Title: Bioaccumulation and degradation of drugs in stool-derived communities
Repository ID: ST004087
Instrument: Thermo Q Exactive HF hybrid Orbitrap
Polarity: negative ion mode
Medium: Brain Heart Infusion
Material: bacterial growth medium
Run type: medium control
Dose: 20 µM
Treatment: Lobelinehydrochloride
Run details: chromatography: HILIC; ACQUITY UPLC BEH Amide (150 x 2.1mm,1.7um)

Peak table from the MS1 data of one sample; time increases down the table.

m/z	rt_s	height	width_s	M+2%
424.194	155	4.2e5	3	-
352.151	155	4.0e5	3	-
202.108	155	3.7e5	4	-
429.155	155	3.6e5	2	-
327.131	155	2.9e5	3	-
126.019	155	2.8e5	3	-
262.093	155	2.5e5	3	-
389.205	155	2.4e5	2	-
409.147	155	2.4e5	2	-
357.214	155	2.2e5	3	-
327.168	155	2.1e5	5	-
128.443	155	2.0e5	3	-
172.097	155	1.4e5	4	-
205.065	156	1.4e6	2	-
440.252	156	1.4e6	2	-
354.131	156	1.3e6	2	-
217.030	156	1.3e6	2	-
279.099	156	1.3e6	2	-
387.060	156	1.1e6	3	-
87.008	156	1.1e6	4	-
115.003	156	1.0e6	3	-
666.348	156	9.7e5	3	-
332.183	156	9.0e5	3	-
583.310	156	8.8e5	3	-
216.051	156	8.5e5	2	-
271.990	156	5.7e5	2	-
331.171	156	5.5e5	2	-
176.056	156	5.3e5	3	-
229.937	156	4.9e5	2	-
343.199	156	4.5e5	3	-
217.178	156	4.0e5	2	-
439.220	156	3.9e5	2	-
445.231	156	3.9e5	3	-
117.928	156	3.3e5	3	-
247.093	156	3.3e5	2	-
317.044	156	3.2e5	1	-
415.220	156	2.8e5	3	-
359.119	156	2.6e5	2	-
142.050	156	1.9e5	4	-
99.008	156	1.7e5	6	-
322.141	156	1.5e5	2	-
275.089	156	1.3e6	2	-
173.926	156	9.4e5	7	-
228.062	156	7.0e5	2	-
232.931	156	6.7e5	2	-
218.013	156	6.5e5	2	-
314.099	156	5.4e5	2	-
774.332	156	5.0e5	2	-
704.310	156	4.7e5	3	-
246.062	156	4.7e5	2	-
75.008	156	4.4e5	12	-
359.056	156	4.1e5	3	-
204.051	156	4.0e5	5	-
132.066	156	3.8e5	2	-
335.146	156	3.8e5	2	-
393.188	156	3.3e5	4	-
220.082	156	2.2e5	2	-
540.232	156	2.2e5	2	-
300.156	156	1.7e5	2	-
302.172	157	1.1e6	3	-
640.332	157	1.0e6	3	-
292.130	157	6.8e5	2	-
435.200	157	5.1e5	2	-
327.118	157	3.4e5	3	-
452.251	157	2.2e5	1	-
190.928	157	1.9e5	15	-
260.078	157	1.6e5	4	-
261.073	157	1.1e6	2	-
576.235	157	6.7e5	2	-
286.104	157	6.1e5	3	-
159.040	157	5.5e5	2	-
333.973	157	3.8e5	2	-
60.766	157	3.7e5	2	-
473.153	157	3.4e5	2	-
233.078	157	3.3e5	3	-
104.034	157	3.3e5	2	-
60.765	157	3.0e5	2	-
395.167	157	2.8e5	5	-
311.050	157	2.7e5	2	-
244.059	157	2.6e5	2	-
469.205	157	1.7e5	2	-
385.257	157	1.5e5	3	-
351.105	157	1.2e6	2	-
459.137	157	1.0e6	2	-
185.056	157	9.2e5	3	-
314.993	157	5.8e5	2	-
329.060	157	5.8e5	2	-
153.066	157	3.7e5	2	-
64.783	157	3.7e5	3	-
373.123	157	3.4e5	3	-
129.102	157	3.2e5	3	-
283.055	157	3.2e5	2	-
461.189	157	3.1e5	2	-
64.782	157	3.1e5	3	-
406.183	157	2.9e5	2	-
376.136	157	2.8e5	5	-
141.066	157	2.4e5	2	-
519.267	157	2.2e5	2	-
171.077	157	1.8e5	2	-
497.188	157	1.8e5	2	-
